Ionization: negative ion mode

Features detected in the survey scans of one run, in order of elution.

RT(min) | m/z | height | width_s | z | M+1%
14.59 | 160.933 | 7.5e0 | 7 | - | -
14.61 | 199.848 | 8.1e0 | 5 | - | -
14.62 | 713.169 | 2.3e1 | 17 | - | -
14.62 | 178.844 | 2.2e1 | 8 | - | -
14.62 | 926.206 | 1.0e1 | 14 | - | -
14.62 | 259.828 | 6.1e0 | 12 | - | -
14.64 | 198.896 | 1.6e1 | 11 | - | -
14.64 | 136.890 | 9.1e0 | 13 | - | -
14.69 | 144.890 | 2.3e1 | 9 | - | -
14.69 | 551.164 | 2.2e1 | 17 | - | -
14.69 | 182.986 | 4.1e0 | 10 | - | -
14.71 | 486.283 | 1.0e1 | 8 | - | -
14.71 | 148.898 | 8.1e0 | 19 | - | -
14.73 | 715.196 | 6.1e0 | 7 | - | -
14.74 | 167.872 | 7.1e0 | 11 | - | -
14.76 | 125.927 | 1.2e1 | 16 | - | -
14.76 | 242.866 | 1.1e1 | 9 | - | -
14.78 | 169.877 | 1.0e1 | 12 | - | -
14.81 | 293.180 | 1.4e1 | 10 | - | -
14.81 | 134.868 | 7.1e0 | 7 | - | -
14.83 | 593.141 | 2.4e1 | 13 | - | -
14.83 | 339.117 | 2.0e1 | 17 | - | -
14.83 | 687.078 | 7.1e0 | 8 | - | -
14.85 | 112.983 | 2.2e1 | 5 | - | -
14.85 | 714.160 | 1.3e1 | 10 | - | -
14.85 | 211.134 | 1.3e1 | 11 | - | -
14.85 | 178.845 | 1.3e1 | 7 | - | -
14.85 | 619.138 | 1.2e1 | 8 | - | -
14.86 | 198.895 | 2.3e1 | 23 | - | -
14.86 | 118.927 | 1.6e1 | 30 | - | -
14.86 | 591.125 | 1.5e1 | 9 | - | -
14.88 | 161.891 | 2.1e1 | 34 | - | -
14.88 | 262.811 | 1.1e1 | 6 | - | -
14.90 | 548.176 | 2.1e1 | 27 | - | -
14.90 | 134.892 | 2.1e1 | 29 | - | -
14.90 | 158.890 | 1.9e1 | 12 | - | -
14.90 | 142.882 | 1.3e1 | 11 | - | -
14.90 | 592.149 | 1.3e1 | 6 | - | -
14.90 | 113.930 | 1.3e1 | 10 | - | -
14.90 | 136.893 | 1.1e1 | 14 | - | -
